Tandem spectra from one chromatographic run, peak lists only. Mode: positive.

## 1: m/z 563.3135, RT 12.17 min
563.3137 ... 100 | 403.1884 ... 56 | 404.1927 ... 15 | 334.1196 ... 13 | 335.1198 ... 8 | 405.1936 ... 7 | 561.4540 ... 4 | 310.3046 ... 4 | 319.0992 ... 3 | 243.0792 ... 2 | 229.0807 ... 2 | 561.2790 ... 2 | 313.1368 ... 2 | 108.0860 ... 2 | 313.2854 ... 2 | 494.2540 ... 2 | 519.2573 ... 2 | 191.1115 ... 2 | 403.0814 ... 2 | 560.5022 ... 2 | 209.0891 ... 2 | 317.2493 ... 2 | 252.1885 ... 2 | 178.1710 ... 2 | 421.2019 ... 2 | 450.3823 ... 2 | 468.2565 ... 2 | 561.3901 ... 2

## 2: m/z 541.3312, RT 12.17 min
381.2072 ... 100 | 541.3292 ... 50 | 281.0793 ... 50 | 539.3129 ... 47 | 382.2107 ... 40 | 313.1453 ... 32 | 314.1486 ... 13 | 325.1430 ... 10 | 299.0901 ... 9 | 282.0868 ... 8 | 161.1328 ... 7 | 271.0969 ... 7 | 339.1581 ... 6 | 326.1442 ... 5 | 257.0860 ... 4 | 353.2146 ... 4 | 241.0477 ... 4 | 297.1105 ... 4 | 283.0960 ... 4 | 241.0839 ... 4 | 201.0934 ... 4 | 403.1886 ... 4 | 259.0934 ... 4 | 539.4135 ... 4 | 312.1387 ... 4 | 272.0599 ... 3 | 340.1620 ... 3 | 221.1182 ... 3

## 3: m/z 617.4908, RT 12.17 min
617.4881 ... 100 | 615.5812 ... 28 | 465.3710 ... 11 | 615.4249 ... 10 | 614.2360 ... 10 | 363.2533 ... 9 | 615.4758 ... 9 | 533.4437 ... 8 | 403.1883 ... 8 | 101.0744 ... 6 | 614.3553 ... 6 | 166.0496 ... 6 | 614.4169 ... 6 | 614.5295 ... 5 | 368.1378 ... 5 | 437.2757 ... 5 | 259.0956 ... 5 | 123.0413 ... 4 | 288.9271 ... 4 | 293.2133 ... 4 | 133.1021 ... 4 | 191.0570 ... 4 | 204.1878 ... 4 | 255.1501 ... 4 | 269.1279 ... 4 | 151.1141 ... 4 | 120.0860 ... 4 | 154.9633 ... 4

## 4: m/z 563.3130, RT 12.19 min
563.3138 ... 100 | 403.1881 ... 40 | 404.1909 ... 14 | 405.1906 ... 2 | 334.1199 ... 1 | 561.3867 ... 1 | 561.4402 ... 1 | 561.4902 ... 1

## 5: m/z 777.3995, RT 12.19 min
380.1989 ... 100 | 365.1736 ... 93 | 777.3967 ... 92 | 381.2019 ... 71 | 250.1593 ... 30 | 337.1438 ... 19 | 309.1112 ... 17 | 325.1424 ... 17 | 759.3904 ... 16 | 773.5294 ... 15 | 235.1311 ... 14 | 379.1860 ... 14 | 382.2070 ... 14 | 311.1583 ... 13 | 295.1027 ... 11 | 327.1623 ... 10 | 283.1005 ... 10 | 313.1392 ... 10 | 353.2155 ... 9 | 281.1156 ... 9 | 710.3472 ... 9 | 774.5415 ... 9 | 366.1762 ... 9 | 367.1843 ... 9 | 321.1459 ... 8 | 337.1748 ... 8 | 297.1414 ... 8 | 239.1139 ... 8

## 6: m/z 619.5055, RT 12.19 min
619.5046 ... 100 | 617.4894 ... 97 | 403.1921 ... 15 | 616.4702 ... 7 | 465.3695 ... 6 | 101.0696 ... 6 | 563.3104 ... 6 | 617.3774 ... 6 | 466.3715 ... 5 | 99.0435 ... 4 | 617.5643 ... 4 | 600.3677 ... 4 | 564.3262 ... 4 | 517.4340 ... 3 | 382.2067 ... 3 | 289.1393 ... 3 | 499.3271 ... 3 | 211.0899 ... 3 | 468.3486 ... 3 | 402.1813 ... 3 | 293.1760 ... 3 | 360.3422 ... 3 | 599.4738 ... 3 | 291.0811 ... 3 | 362.1193 ... 3 | 404.1945 ... 3 | 455.9889 ... 3 | 212.0935 ... 3

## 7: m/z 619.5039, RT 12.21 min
619.5038 ... 100 | 617.4932 ... 85 | 403.1888 ... 34 | 563.3118 ... 12 | 402.1813 ... 12 | 616.5793 ... 10 | 397.1981 ... 10 | 616.4321 ... 7 | 552.2798 ... 6 | 616.3253 ... 6 | 616.4858 ... 6 | 404.2135 ... 5 | 537.2586 ... 5 | 121.0995 ... 5 | 617.3369 ... 5 | 617.4012 ... 5 | 300.1544 ... 5 | 257.0858 ... 5 | 217.1247 ... 4 | 599.3416 ... 4 | 249.1144 ... 4 | 398.2130 ... 4 | 206.1472 ... 4 | 338.1009 ... 4 | 231.9400 ... 4 | 379.1841 ... 4 | 159.1212 ... 4 | 195.9145 ... 4

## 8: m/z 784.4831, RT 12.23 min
252.1743 ... 100 | 196.1111 ... 28 | 499.3117 ... 19 | 253.1761 ... 15 | 250.1588 ... 15 | 501.3294 ... 10 | 500.3136 ... 10 | 181.0869 ... 9 | 502.3305 ... 5 | 222.1260 ... 4 | 168.0786 ... 4 | 251.1603 ... 4 | 182.0931 ... 3 | 234.1280 ... 3 | 443.2476 ... 3 | 235.1367 ... 3 | 220.1131 ... 3 | 180.0809 ... 3 | 782.4785 ... 3 | 195.1013 ... 3 | 341.1396 ... 2 | 417.2326 ... 2 | 781.3677 ... 2 | 124.0882 ... 2 | 533.3140 ... 2

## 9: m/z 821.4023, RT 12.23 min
563.3119 ... 100 | 403.1869 ... 43 | 564.3151 ... 38 | 565.3218 ... 9 | 404.1924 ... 8 | 630.5328 ... 3 | 818.4039 ... 3 | 485.3659 ... 3 | 421.1923 ... 3 | 95.0828 ... 3 | 277.1123 ... 3 | 211.0918 ... 3 | 99.0453 ... 2 | 519.2786 ... 2 | 403.0955 ... 2 | 378.3499 ... 2

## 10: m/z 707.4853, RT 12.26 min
707.4862 ... 100 | 373.2281 ... 2 | 705.3600 ... 1 | 705.5876 ... 1 | 374.2330 ... 1 | 578.5258 ... 1 | 705.5127 ... 1 | 137.0953 ... 1 | 329.2257 ... 1 | 381.2042 ... 1 | 375.2153 ... 1 | 242.0840 ... 1 | 704.3701 ... 1 | 359.2525 ... 1 | 691.4318 ... 1 | 265.0880 ... 1 | 665.8836 ... 1 | 190.0888 ... 1 | 259.0848 ... 1 | 325.1526 ... 1 | 382.2021 ... 1 | 165.0519 ... 1 | 181.0811 ... 1 | 239.1815 ... 1 | 497.2234 ... 1 | 705.4574 ... 1 | 124.0805 ... 1 | 165.1231 ... 1

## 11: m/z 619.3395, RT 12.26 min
619.3399 ... 100 | 617.4899 ... 64 | 403.1882 ... 41 | 616.5804 ... 13 | 404.1855 ... 7 | 615.5837 ... 6 | 405.1995 ... 5 | 81.0674 ... 4 | 255.1093 ... 4 | 236.9524 ... 4 | 617.5822 ... 3 | 617.3797 ... 3 | 289.9363 ... 3 | 187.0358 ... 3 | 381.2094 ... 3 | 592.6412 ... 3 | 358.1582 ... 3 | 277.2175 ... 3 | 102.9909 ... 3 | 334.0870 ... 3 | 295.1436 ... 3 | 589.2170 ... 3 | 435.3433 ... 3 | 491.2920 ... 3 | 95.0874 ... 3 | 552.2961 ... 3 | 123.0388 ... 2 | 310.3083 ... 2

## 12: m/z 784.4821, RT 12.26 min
252.1744 ... 100 | 253.1794 ... 31 | 250.1558 ... 18 | 196.1119 ... 16 | 499.3103 ... 14 | 251.1619 ... 9 | 181.0878 ... 8 | 168.0780 ... 6 | 501.3203 ... 6 | 180.0815 ... 4 | 243.0998 ... 4 | 183.1041 ... 4 | 220.1097 ... 3 | 235.1413 ... 3 | 781.3809 ... 3 | 782.3717 ... 3 | 254.1839 ... 3 | 341.1398 ... 3 | 782.4166 ... 3 | 712.2831 ... 3 | 697.2720 ... 3 | 713.3137 ... 3 | 362.1745 ... 3 | 381.2039 ... 3 | 229.0855 ... 2 | 359.1505 ... 2 | 206.0920 ... 2 | 443.2604 ... 2

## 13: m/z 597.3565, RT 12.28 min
381.2049 ... 100 | 597.3623 ... 47 | 382.2108 ... 31 | 310.3129 ... 26 | 377.2658 ... 24 | 325.1412 ... 19 | 259.0939 ... 12 | 311.3134 ... 12 | 339.1587 ... 11 | 595.3004 ... 9 | 595.4272 ... 8 | 309.3247 ... 8 | 311.1727 ... 7 | 594.6036 ... 7 | 595.3361 ... 7 | 326.1451 ... 6 | 375.2517 ... 6 | 312.3252 ... 6 | 383.2112 ... 6 | 310.0769 ... 5 | 340.1599 ... 5 | 123.1129 ... 4 | 327.3471 ... 4 | 594.4155 ... 4 | 283.1282 ... 4 | 323.1601 ... 4 | 119.0837 ... 4 | 353.2121 ... 4

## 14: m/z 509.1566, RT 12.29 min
507.1763 ... 100 | 281.0782 ... 98 | 251.0668 ... 54 | 282.0794 ... 35 | 507.2496 ... 27 | 299.0912 ... 21 | 256.2608 ... 14 | 161.1310 ... 14 | 259.0974 ... 12 | 347.7864 ... 12 | 283.2682 ... 12 | 249.1017 ... 12 | 283.0768 ... 11 | 302.0405 ... 10 | 181.0870 ... 10 | 88.0504 ... 10 | 240.1310 ... 10 | 279.1918 ... 10 | 319.1846 ... 9 | 195.0548 ... 9 | 196.1137 ... 9 | 228.2375 ... 9 | 235.1405 ... 9 | 507.3233 ... 8 | 144.0832 ... 8 | 266.0652 ... 8 | 408.2125 ... 8 | 147.1139 ... 8

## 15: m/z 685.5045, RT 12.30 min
685.5083 ... 100 | 683.5274 ... 45 | 333.2400 ... 39 | 667.5026 ... 36 | 334.2454 ... 31 | 109.1000 ... 30 | 335.2589 ... 29 | 95.0843 ... 28 | 123.1151 ... 27 | 147.1147 ... 25 | 179.1060 ... 24 | 149.1312 ... 24 | 351.2558 ... 23 | 682.5117 ... 23 | 257.0730 ... 22 | 229.1974 ... 22 | 683.3071 ... 21 | 287.0810 ... 21 | 377.2695 ... 21 | 668.5056 ... 20 | 135.1158 ... 20 | 181.0808 ... 19 | 317.2490 ... 18 | 315.2285 ... 18 | 171.1136 ... 17 | 351.1788 ... 16 | 165.0844 ... 16 | 288.2367 ... 16

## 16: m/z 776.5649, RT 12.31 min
396.2542 ... 100 | 166.0491 ... 82 | 776.5662 ... 80 | 397.2567 ... 31 | 161.1315 ... 12 | 150.0545 ... 10 | 328.1905 ... 9 | 121.0271 ... 8 | 712.3015 ... 6 | 398.2591 ... 6 | 163.1490 ... 6 | 697.2719 ... 5 | 167.0499 ... 5 | 381.1982 ... 5 | 234.1145 ... 3 | 250.1582 ... 3 | 396.1913 ... 3 | 81.0687 ... 2 | 206.1525 ... 2 | 251.1265 ... 2 | 325.1404 ... 2 | 162.1360 ... 2 | 713.3059 ... 2 | 615.5018 ... 2

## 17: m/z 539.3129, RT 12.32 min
539.3142 ... 100 | 281.0823 ... 21 | 313.1416 ... 17 | 381.2056 ... 15 | 282.2793 ... 9 | 403.1873 ... 6 | 257.0786 ... 4 | 314.1461 ... 4 | 282.0827 ... 4 | 299.0859 ... 4 | 537.5382 ... 3 | 259.0934 ... 3 | 229.0876 ... 3 | 419.2251 ... 3 | 404.1933 ... 2 | 121.1018 ... 2 | 536.3176 ... 2 | 271.1058 ... 2 | 522.4778 ... 2 | 537.3858 ... 2 | 325.1445 ... 2 | 339.1650 ... 2 | 257.1114 ... 2 | 177.0926 ... 2 | 409.1924 ... 2 | 81.0707 ... 2 | 205.0785 ... 2 | 299.2985 ... 2

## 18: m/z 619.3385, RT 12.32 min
619.3386 ... 100 | 617.4925 ... 35 | 616.5810 ... 15 | 403.1841 ... 15 | 615.5787 ... 9 | 616.4963 ... 8 | 552.2874 ... 7 | 404.1878 ... 5 | 553.3015 ... 4 | 381.2142 ... 4 | 617.5945 ... 4 | 297.0923 ... 4 | 339.9751 ... 3 | 616.4341 ... 3 | 101.0718 ... 3 | 162.1340 ... 3 | 343.2220 ... 3 | 413.9894 ... 3 | 197.0869 ... 3 | 295.1508 ... 3 | 142.9413 ... 3 | 210.9214 ... 3 | 312.0763 ... 3 | 532.3605 ... 3 | 313.2603 ... 3 | 540.0061 ... 3 | 240.1718 ... 2 | 243.0616 ... 2

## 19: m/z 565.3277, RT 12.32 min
563.3127 ... 100 | 403.1852 ... 76 | 565.3246 ... 54 | 404.1971 ... 15 | 334.1167 ... 9 | 282.2770 ... 7 | 563.4633 ... 7 | 335.1227 ... 6 | 151.1110 ... 6 | 546.5034 ... 6 | 109.0991 ... 5 | 132.8280 ... 5 | 562.2202 ... 5 | 327.3306 ... 5 | 221.0822 ... 4 | 237.1059 ... 4 | 307.1516 ... 4 | 224.1168 ... 4 | 562.4046 ... 4 | 563.2354 ... 4 | 185.1552 ... 4 | 417.2656 ... 4 | 313.3416 ... 4 | 403.1420 ... 3 | 424.7133 ... 3 | 251.1245 ... 3 | 307.0917 ... 3 | 80.9485 ... 3

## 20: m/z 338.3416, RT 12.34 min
338.3439 ... 100 | 128.1135 ... 16 | 212.2020 ... 14 | 139.1136 ... 14 | 181.1954 ... 13 | 279.2165 ... 13 | 95.0881 ... 12 | 235.1230 ... 11 | 207.9641 ... 10 | 85.1020 ... 10 | 135.1118 ... 10 | 171.1084 ... 10 | 171.1752 ... 10 | 179.1076 ... 10 | 97.0644 ... 10 | 321.2770 ... 10 | 125.0240 ... 9 | 165.1613 ... 9 | 195.2049 ... 9 | 200.0456 ... 9 | 234.0157 ... 9 | 141.0926 ... 9 | 147.0448 ... 9 | 106.9464 ... 9 | 97.1004 ... 8 | 83.0736 ... 8 | 176.1056 ... 8 | 209.0871 ... 8

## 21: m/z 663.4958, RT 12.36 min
663.4950 ... 100 | 375.2512 ... 27 | 311.2408 ... 14 | 315.2365 ... 11 | 403.1890 ... 9 | 95.0826 ... 9 | 147.1156 ... 8 | 661.4838 ... 7 | 327.1610 ... 7 | 335.1229 ... 6 | 661.5277 ... 6 | 124.0841 ... 6 | 387.1612 ... 6 | 197.1399 ... 6 | 594.2355 ... 6 | 345.1447 ... 5 | 409.1868 ... 5 | 623.3651 ... 5 | 167.1071 ... 5 | 289.2680 ... 5 | 488.4157 ... 5 | 576.4282 ... 5 | 620.3477 ... 5 | 98.0970 ... 5 | 443.2249 ... 5 | 323.0962 ... 5 | 376.2547 ... 5 | 211.0826 ... 4

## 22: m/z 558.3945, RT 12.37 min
403.1884 ... 100 | 396.2530 ... 38 | 166.0493 ... 22 | 397.2586 ... 15 | 121.0267 ... 10 | 558.3931 ... 6 | 404.1947 ... 5 | 150.0555 ... 4 | 81.0682 ... 4 | 328.1895 ... 3 | 161.1319 ... 3 | 163.1492 ... 3 | 107.0861 ... 3 | 398.2628 ... 3 | 121.0989 ... 2

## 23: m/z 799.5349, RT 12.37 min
799.5339 ... 100 | 519.2949 ... 19 | 521.3127 ... 9 | 522.3091 ... 4 | 539.3098 ... 3 | 520.2971 ... 2 | 250.1602 ... 2 | 797.4636 ... 2 | 797.4302 ... 2 | 252.1771 ... 2 | 418.2359 ... 2 | 403.2036 ... 2 | 313.1478 ... 2 | 335.2536 ... 2 | 337.2748 ... 2 | 137.0544 ... 1 | 327.1537 ... 1 | 251.1596 ... 1 | 451.3398 ... 1 | 523.3146 ... 1 | 83.0518 ... 1 | 751.4711 ... 1 | 797.5593 ... 1 | 349.1395 ... 1 | 395.2126 ... 1 | 397.2374 ... 1 | 540.3190 ... 1 | 795.5554 ... 1

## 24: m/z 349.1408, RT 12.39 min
349.1403 ... 100 | 291.1621 ... 5 | 325.8422 ... 5 | 267.0708 ... 4 | 177.0884 ... 4 | 134.0591 ... 4 | 173.0988 ... 4 | 305.1427 ... 4 | 321.1257 ... 4 | 179.0932 ... 4 | 347.1926 ... 4 | 125.0811 ... 4 | 227.0612 ... 4 | 291.9814 ... 4 | 347.2402 ... 3 | 293.1763 ... 3 | 258.0879 ... 3 | 179.0666 ... 3 | 296.1964 ... 3 | 85.0617 ... 3 | 195.0983 ... 3 | 216.0756 ... 3 | 347.1461 ... 3 | 197.1132 ... 3 | 182.8690 ... 3 | 217.0907 ... 3 | 123.0405 ... 2 | 175.0367 ... 2

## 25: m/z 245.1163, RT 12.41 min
245.1178 ... 100 | 189.0558 ... 50 | 131.0469 ... 14 | 190.0579 ... 12 | 229.0530 ... 5 | 187.0436 ... 4 | 132.0513 ... 3 | 188.0677 ... 3 | 203.0618 ... 3 | 214.0614 ... 3 | 174.8607 ... 3 | 176.0407 ... 2 | 199.0749 ... 2 | 172.0495 ... 2 | 161.0592 ... 2 | 226.2038 ... 2 | 124.0847 ... 2 | 201.0592 ... 2 | 145.1015 ... 2 | 159.0443 ... 2 | 243.1648 ... 2 | 115.9627 ... 2 | 172.0769 ... 2 | 200.0795 ... 2 | 227.1842 ... 2 | 116.8975 ... 2 | 122.9598 ... 2 | 202.9967 ... 2

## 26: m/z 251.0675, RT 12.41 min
251.0643 ... 100 | 196.1096 ... 25 | 123.0781 ... 22 | 249.1656 ... 19 | 117.0864 ... 16 | 194.1224 ... 16 | 149.9377 ... 16 | 221.1177 ... 15 | 153.9467 ... 14 | 176.0013 ... 14 | 123.0416 ... 14 | 189.0923 ... 13 | 175.9485 ... 13 | 196.0681 ... 12 | 222.1392 ... 12 | 179.0677 ... 11 | 180.0832 ... 11 | 93.0639 ... 9 | 126.9640 ... 7 | 118.8607 ... 5

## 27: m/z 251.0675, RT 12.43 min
251.0698 ... 100 | 193.0847 ... 21 | 235.1320 ... 19 | 233.1242 ... 17 | 208.1126 ... 16 | 85.0669 ... 13 | 176.1104 ... 12 | 111.0468 ... 11 | 125.0590 ... 11 | 168.9909 ... 11 | 195.0582 ... 11 | 204.0775 ... 10 | 149.0841 ... 9 | 175.8679 ... 9 | 186.0952 ... 8 | 210.0335 ... 8 | 203.0113 ... 6 | 249.1065 ... 6 | 184.1115 ... 5

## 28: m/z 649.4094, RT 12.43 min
313.1425 ... 100 | 314.1454 ... 22 | 308.2571 ... 15 | 271.0951 ... 13 | 649.3997 ... 11 | 412.2976 ... 10 | 257.0814 ... 9 | 635.4927 ... 8 | 215.0696 ... 6 | 327.1586 ... 6 | 646.4911 ... 6 | 259.1003 ... 6 | 647.4863 ... 5 | 135.1125 ... 5 | 203.0300 ... 4 | 395.2901 ... 4 | 413.2910 ... 4 | 107.0835 ... 4 | 187.0380 ... 3 | 145.0585 ... 3 | 216.0344 ... 3 | 646.5534 ... 3 | 106.0473 ... 3 | 431.3043 ... 3 | 280.2617 ... 3 | 647.1630 ... 3 | 269.1252 ... 3 | 258.0809 ... 3

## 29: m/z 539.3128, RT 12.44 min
539.3139 ... 100 | 281.0787 ... 23 | 375.2516 ... 17 | 403.1893 ... 15 | 404.2753 ... 9 | 381.2059 ... 6 | 404.1906 ... 6 | 376.2533 ... 4 | 299.0892 ... 4 | 282.0857 ... 4 | 537.2669 ... 3 | 537.5403 ... 3 | 282.2757 ... 3 | 537.3771 ... 2 | 353.2096 ... 2 | 537.3171 ... 1 | 377.2521 ... 1 | 537.2267 ... 1 | 405.1969 ... 1 | 181.0816 ... 1 | 405.2751 ... 1 | 468.3642 ... 1 | 81.0670 ... 1 | 253.1049 ... 1 | 339.1621 ... 1 | 518.4778 ... 1 | 195.0987 ... 1 | 241.0538 ... 1

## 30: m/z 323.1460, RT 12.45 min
323.1472 ... 100 | 239.0691 ... 68 | 241.0472 ... 65 | 281.0773 ... 64 | 297.1120 ... 62 | 271.0971 ... 53 | 255.0631 ... 52 | 285.1144 ... 46 | 211.0734 ... 44 | 213.0536 ... 43 | 294.0719 ... 38 | 183.0804 ... 30 | 185.0573 ... 23 | 178.0776 ... 18 | 229.0487 ... 17 | 227.0732 ... 15 | 225.0513 ... 14 | 321.2039 ... 13 | 217.0550 ... 12 | 270.0885 ... 12 | 282.0726 ... 11 | 296.1387 ... 11 | 155.0846 ... 11 | 266.0784 ... 11 | 282.0922 ... 11 | 309.0977 ... 11 | 228.0238 ... 10 | 235.1308 ... 10

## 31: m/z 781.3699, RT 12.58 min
778.5779 ... 100 | 712.2979 ... 89 | 781.3716 ... 83 | 779.5920 ... 59 | 713.3070 ... 48 | 697.2807 ... 35 | 698.2771 ... 17 | 684.2979 ... 10 | 669.2581 ... 10 | 402.1752 ... 9 | 387.1595 ... 8 | 696.2980 ... 8 | 715.3148 ... 8 | 779.5175 ... 7 | 695.2954 ... 7 | 345.2365 ... 6 | 539.3177 ... 6 | 252.1772 ... 6 | 339.1497 ... 6 | 714.3102 ... 6 | 389.1607 ... 6 | 639.1915 ... 6 | 699.2769 ... 6 | 777.5922 ... 6 | 250.1527 ... 6 | 196.1081 ... 5 | 441.2394 ... 5 | 226.9505 ... 5

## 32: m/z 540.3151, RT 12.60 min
540.3140 ... 100 | 281.0786 ... 78 | 381.2063 ... 72 | 382.2078 ... 20 | 299.0890 ... 17 | 325.1410 ... 15 | 403.1892 ... 10 | 282.0772 ... 7 | 282.2841 ... 7 | 123.0389 ... 6 | 353.2087 ... 5 | 537.5331 ... 5 | 269.0779 ... 5 | 339.1567 ... 5 | 365.1752 ... 4 | 272.0515 ... 4 | 327.1561 ... 4 | 300.0910 ... 4 | 340.1599 ... 4 | 281.2968 ... 3 | 311.1643 ... 3 | 419.2274 ... 3 | 280.1307 ... 3 | 295.1178 ... 3 | 229.0444 ... 3 | 297.1512 ... 3 | 243.1029 ... 3 | 487.2812 ... 3

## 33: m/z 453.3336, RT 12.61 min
453.3336 ... 100 | 187.0358 ... 44 | 451.2205 ... 6 | 188.0401 ... 6 | 229.0891 ... 3 | 181.0818 ... 3 | 451.2706 ... 3 | 123.0422 ... 2 | 243.0627 ... 2 | 251.0930 ... 2 | 264.1743 ... 2 | 189.0119 ... 2 | 266.0962 ... 2 | 381.3000 ... 2 | 412.2197 ... 2 | 244.0684 ... 2 | 237.1105 ... 2 | 382.7430 ... 2 | 249.2455 ... 2 | 283.1142 ... 2 | 365.1680 ... 2 | 194.1297 ... 2 | 207.1358 ... 2 | 279.1603 ... 2 | 157.0287 ... 2 | 335.1779 ... 2 | 137.0957 ... 1 | 177.0842 ... 1

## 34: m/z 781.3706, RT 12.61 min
781.3718 ... 100 | 712.2991 ... 91 | 713.3055 ... 57 | 697.2761 ... 48 | 778.5785 ... 27 | 698.2789 ... 23 | 779.5770 ... 19 | 714.3082 ... 17 | 402.1782 ... 15 | 715.3146 ... 8 | 695.2959 ... 7 | 669.2593 ... 7 | 671.2603 ... 7 | 684.2980 ... 6 | 670.2914 ... 5 | 699.2891 ... 5 | 252.1768 ... 4 | 388.1730 ... 4 | 250.1594 ... 4 | 779.4751 ... 3 | 389.1646 ... 3 | 347.2538 ... 3 | 307.1323 ... 3 | 349.1044 ... 2 | 412.1565 ... 2 | 387.1551 ... 2 | 683.2853 ... 2 | 226.9502 ... 2

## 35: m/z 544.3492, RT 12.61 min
381.2061 ... 100 | 544.3502 ... 28 | 382.2085 ... 26 | 325.1425 ... 15 | 339.1584 ... 11 | 353.2111 ... 6 | 383.2133 ... 6 | 283.0974 ... 4 | 313.1414 ... 3 | 269.0788 ... 3 | 541.3170 ... 3 | 297.1465 ... 3 | 327.1543 ... 3 | 297.1127 ... 3 | 340.1643 ... 3 | 255.1009 ... 3 | 257.0800 ... 2 | 363.1916 ... 2 | 354.2124 ... 2 | 271.0984 ... 2 | 326.1451 ... 2 | 487.2854 ... 2

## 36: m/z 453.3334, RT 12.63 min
453.3344 ... 100 | 187.0366 ... 89 | 243.0602 ... 7 | 451.2381 ... 7 | 237.1099 ... 5 | 209.0764 ... 5 | 451.1922 ... 5 | 181.0431 ... 5 | 229.0889 ... 5 | 451.2690 ... 4 | 185.0610 ... 4 | 193.0838 ... 4 | 188.0364 ... 4 | 311.1384 ... 4 | 223.1006 ... 4 | 337.1795 ... 4 | 253.1373 ... 3 | 432.0897 ... 3 | 215.0990 ... 3 | 259.0997 ... 3 | 137.0573 ... 3 | 258.0838 ... 3 | 321.1277 ... 3 | 111.1087 ... 3 | 207.0572 ... 3 | 131.0029 ... 3 | 349.0912 ... 3 | 187.0067 ... 3

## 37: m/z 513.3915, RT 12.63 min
377.2671 ... 100 | 378.2669 ... 24 | 259.0980 ... 13 | 381.2128 ... 8 | 256.2620 ... 5 | 511.2597 ... 5 | 123.0392 ... 4 | 282.0740 ... 4 | 251.0713 ... 4 | 281.1405 ... 4 | 379.2809 ... 4 | 235.1367 ... 3 | 197.0776 ... 3 | 229.0518 ... 3 | 340.1925 ... 3 | 237.1105 ... 3 | 239.0905 ... 3 | 283.2583 ... 3 | 325.1611 ... 2 | 209.0815 ... 2 | 211.0932 ... 2 | 77.0375 ... 2 | 339.1783 ... 2

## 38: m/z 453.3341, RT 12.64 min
453.3343 ... 100 | 187.0360 ... 53 | 188.0452 ... 8 | 229.0897 ... 6 | 451.2338 ... 6 | 243.0659 ... 3 | 411.2133 ... 3 | 123.0385 ... 3 | 121.0598 ... 2 | 451.2906 ... 2 | 122.0636 ... 2 | 95.0840 ... 2 | 262.1547 ... 2 | 265.1051 ... 2 | 451.2797 ... 2 | 323.1416 ... 2 | 325.1620 ... 2 | 205.0446 ... 2 | 223.0914 ... 2 | 211.0965 ... 2 | 228.0366 ... 2 | 139.0726 ... 2 | 233.0782 ... 2 | 264.8326 ... 2 | 393.2486 ... 2 | 450.2527 ... 2 | 255.0538 ... 1 | 93.0693 ... 1

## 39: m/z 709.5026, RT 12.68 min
709.5030 ... 100 | 375.2526 ... 2 | 123.0425 ... 2 | 209.0749 ... 2 | 691.4422 ... 2 | 707.1705 ... 2 | 381.2031 ... 2 | 349.1421 ... 1 | 373.2414 ... 1 | 381.1752 ... 1 | 707.4085 ... 1 | 707.5407 ... 1 | 137.0543 ... 1 | 706.5096 ... 1 | 382.1911 ... 1 | 707.3565 ... 1 | 664.4996 ... 1 | 187.0362 ... 1 | 707.4988 ... 1 | 707.4358 ... 1 | 313.1405 ... 1 | 165.1050 ... 1 | 223.0865 ... 1 | 442.3354 ... 1 | 692.4280 ... 1 | 309.1523 ... 1 | 335.1227 ... 1 | 431.3497 ... 1

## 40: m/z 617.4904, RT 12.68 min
617.4909 ... 100 | 615.4634 ... 10 | 615.5002 ... 9 | 615.5511 ... 7 | 614.2505 ... 6 | 615.3433 ... 6 | 615.2533 ... 5 | 614.2865 ... 5 | 179.1072 ... 5 | 615.5944 ... 5 | 403.2109 ... 4 | 614.5239 ... 4 | 615.3145 ... 4 | 337.1640 ... 4 | 261.2316 ... 4 | 348.2585 ... 4 | 458.0974 ... 3 | 243.2402 ... 3 | 201.0220 ... 3 | 335.2666 ... 3 | 281.1041 ... 3 | 121.1002 ... 3 | 340.1267 ... 3 | 261.1815 ... 3 | 305.2423 ... 3 | 99.0826 ... 3 | 208.1051 ... 3 | 562.2892 ... 3

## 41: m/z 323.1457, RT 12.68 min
323.1472 ... 100 | 281.0812 ... 89 | 297.1101 ... 31 | 241.0490 ... 28 | 239.0686 ... 21 | 282.0827 ... 18 | 213.0554 ... 17 | 183.0765 ... 16 | 285.1098 ... 15 | 255.0655 ... 14 | 299.0840 ... 13 | 271.0984 ... 13 | 321.1381 ... 12 | 243.8875 ... 12 | 203.0335 ... 12 | 155.0879 ... 12 | 321.1629 ... 10 | 294.0783 ... 10 | 185.0578 ... 9 | 165.0689 ... 9 | 153.0716 ... 9 | 253.0891 ... 8 | 243.0674 ... 8 | 211.0753 ... 6 | 199.0763 ... 5 | 234.1470 ... 5 | 115.0378 ... 5 | 266.0817 ... 5

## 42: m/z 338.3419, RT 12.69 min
338.3428 ... 100 | 95.0884 ... 21 | 135.1177 ... 20 | 211.0939 ... 18 | 226.2100 ... 17 | 196.1860 ... 17 | 111.1158 ... 17 | 163.1474 ... 16 | 336.1829 ... 16 | 85.0994 ... 13 | 223.0977 ... 12 | 230.0572 ... 12 | 123.0452 ... 11 | 179.0667 ... 11 | 209.0777 ... 11 | 170.1611 ... 11 | 195.1245 ... 11 | 167.0361 ... 10 | 279.1203 ... 10 | 168.0689 ... 10 | 177.1462 ... 10 | 292.1014 ... 10 | 304.3162 ... 10 | 155.8948 ... 10 | 165.0551 ... 10 | 123.1238 ... 9 | 150.1377 ... 9 | 249.1231 ... 9

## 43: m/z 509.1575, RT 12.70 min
281.0751 ... 100 | 251.0683 ... 53 | 282.0800 ... 26 | 269.0702 ... 21 | 299.0903 ... 20 | 377.2712 ... 20 | 507.1656 ... 13 | 507.2932 ... 11 | 492.4825 ... 11 | 265.0821 ... 10 | 256.2637 ... 10 | 266.1515 ... 10 | 323.1450 ... 10 | 507.1992 ... 9 | 507.2402 ... 9 | 293.1385 ... 9 | 210.1577 ... 7 | 257.0658 ... 7 | 367.1816 ... 7 | 96.0159 ... 7 | 449.2584 ... 6 | 507.4357 ... 6 | 454.1865 ... 6 | 161.0593 ... 6 | 182.0859 ... 6 | 229.0909 ... 6 | 238.1042 ... 6 | 243.1782 ... 6

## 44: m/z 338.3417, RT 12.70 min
338.3452 ... 100 | 97.0990 ... 32 | 237.1073 ... 29 | 114.0912 ... 24 | 233.1488 ... 24 | 121.1006 ... 19 | 125.0190 ... 18 | 311.0788 ... 18 | 170.1555 ... 18 | 191.1764 ... 18 | 160.1213 ... 16 | 141.1288 ... 15 | 296.2871 ... 15 | 108.0544 ... 15 | 130.0729 ... 15 | 182.0933 ... 15 | 161.0938 ... 15 | 195.1721 ... 15 | 209.0688 ... 14 | 303.3043 ... 14 | 137.1277 ... 14 | 217.1247 ... 14 | 336.1351 ... 14 | 83.0681 ... 13 | 121.0616 ... 13 | 183.0620 ... 13 | 100.0750 ... 13 | 111.1160 ... 13

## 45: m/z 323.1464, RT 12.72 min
281.0788 ... 100 | 323.1481 ... 98 | 297.1091 ... 57 | 239.0690 ... 28 | 255.0658 ... 22 | 282.0774 ... 22 | 285.1107 ... 19 | 183.0780 ... 18 | 294.0788 ... 16 | 271.0957 ... 15 | 211.0742 ... 14 | 299.0948 ... 12 | 295.0800 ... 10 | 213.0565 ... 9 | 241.0493 ... 9 | 261.1071 ... 7 | 249.1875 ... 6 | 300.0871 ... 6 | 321.3454 ... 6 | 197.0548 ... 6 | 229.0857 ... 6 | 215.0679 ... 6 | 201.0192 ... 5 | 123.0385 ... 5 | 258.0837 ... 5 | 148.1198 ... 5 | 311.1194 ... 5 | 129.0692 ... 5

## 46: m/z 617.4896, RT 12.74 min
617.4915 ... 100 | 615.5833 ... 20 | 123.0398 ... 14 | 615.4518 ... 13 | 81.0707 ... 10 | 229.0883 ... 8 | 615.3000 ... 8 | 465.3350 ... 7 | 615.3474 ... 7 | 614.2300 ... 6 | 273.1496 ... 6 | 388.1775 ... 6 | 150.1024 ... 5 | 365.2716 ... 5 | 259.0889 ... 5 | 277.1505 ... 5 | 363.1791 ... 5 | 378.2603 ... 5 | 148.9744 ... 5 | 155.0097 ... 5 | 178.0610 ... 5 | 101.0703 ... 5 | 316.2315 ... 5 | 125.0624 ... 5 | 614.5331 ... 5 | 139.0717 ... 4 | 559.4611 ... 4 | 614.3613 ... 4

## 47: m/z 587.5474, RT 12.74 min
587.5494 ... 100 | 327.1620 ... 12 | 585.2916 ... 6 | 328.1660 ... 4 | 585.4457 ... 3 | 259.0963 ... 3 | 281.1364 ... 2 | 285.1141 ... 2 | 584.3170 ... 2 | 296.1901 ... 2 | 329.1208 ... 2 | 516.3318 ... 2 | 269.1220 ... 2 | 313.1521 ... 2 | 189.0531 ... 2 | 137.0563 ... 2 | 332.2411 ... 2 | 574.4427 ... 2 | 133.0975 ... 2 | 570.5263 ... 2 | 123.0454 ... 2 | 419.2188 ... 2 | 153.0514 ... 2 | 195.0768 ... 2 | 279.2834 ... 2 | 323.1367 ... 2 | 323.1805 ... 2 | 485.2271 ... 2

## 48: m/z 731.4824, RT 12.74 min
731.4791 ... 100 | 397.2289 ... 40 | 353.2391 ... 33 | 601.5188 ... 17 | 259.0948 ... 17 | 398.2335 ... 16 | 395.2108 ... 15 | 399.2477 ... 11 | 604.5294 ... 11 | 728.5570 ... 11 | 729.3851 ... 10 | 221.1114 ... 8 | 379.2256 ... 8 | 95.0863 ... 7 | 337.1736 ... 7 | 351.2090 ... 7 | 727.5016 ... 7 | 728.6078 ... 7 | 729.5447 ... 7 | 123.0371 ... 6 | 728.3892 ... 6 | 425.1613 ... 6 | 588.4816 ... 6 | 302.2119 ... 6 | 355.2763 ... 6 | 728.5155 ... 6 | 235.1355 ... 6 | 263.1523 ... 6

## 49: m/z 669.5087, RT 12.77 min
669.5184 ... 100 | 319.2604 ... 72 | 315.2348 ... 71 | 147.1194 ... 62 | 345.2368 ... 61 | 123.1133 ... 56 | 243.1701 ... 52 | 95.0857 ... 51 | 219.1013 ... 46 | 352.2662 ... 44 | 333.2470 ... 43 | 137.0599 ... 42 | 223.1046 ... 42 | 235.1903 ... 42 | 237.1140 ... 39 | 667.3342 ... 39 | 121.1009 ... 38 | 261.1882 ... 38 | 179.0674 ... 36 | 351.1774 ... 36 | 137.1333 ... 35 | 193.1199 ... 34 | 341.1598 ... 33 | 209.0734 ... 33 | 109.0995 ... 32 | 165.0910 ... 32 | 197.0755 ... 31 | 233.2314 ... 31

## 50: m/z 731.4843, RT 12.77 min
731.4831 ... 100 | 399.2483 ... 46 | 395.2159 ... 44 | 351.2322 ... 22 | 123.0406 ... 19 | 729.3688 ... 18 | 352.2299 ... 15 | 728.0103 ... 15 | 356.2587 ... 14 | 259.1009 ... 14 | 729.5577 ... 12 | 603.5233 ... 11 | 729.2910 ... 11 | 137.0576 ... 11 | 95.0837 ... 11 | 396.2200 ... 10 | 728.5087 ... 10 | 396.2558 ... 9 | 229.0855 ... 9 | 415.1922 ... 9 | 602.5114 ... 8 | 121.0270 ... 8 | 355.2549 ... 8 | 686.4456 ... 8 | 672.5489 ... 8 | 353.2322 ... 7 | 389.3390 ... 7 | 271.2129 ... 7

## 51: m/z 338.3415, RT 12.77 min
338.3428 ... 100 | 321.3137 ... 43 | 121.0995 ... 17 | 199.8498 ... 14 | 100.0766 ... 13 | 109.1047 ... 12 | 207.0513 ... 11 | 299.3201 ... 11 | 201.1631 ... 10 | 193.1973 ... 10 | 195.1021 ... 10 | 125.0967 ... 9 | 167.0098 ... 9 | 217.0056 ... 8 | 282.0759 ... 8 | 293.1166 ... 8 | 302.3113 ... 8 | 123.0382 ... 8 | 217.1587 ... 8 | 291.1622 ... 8 | 163.0701 ... 7 | 208.0736 ... 7 | 276.1024 ... 7 | 284.0550 ... 7 | 123.1478 ... 7 | 217.0471 ... 7 | 309.0909 ... 7 | 259.0927 ... 7

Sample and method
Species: Citrus sinensis
Instrument: maXis 4G
Preparation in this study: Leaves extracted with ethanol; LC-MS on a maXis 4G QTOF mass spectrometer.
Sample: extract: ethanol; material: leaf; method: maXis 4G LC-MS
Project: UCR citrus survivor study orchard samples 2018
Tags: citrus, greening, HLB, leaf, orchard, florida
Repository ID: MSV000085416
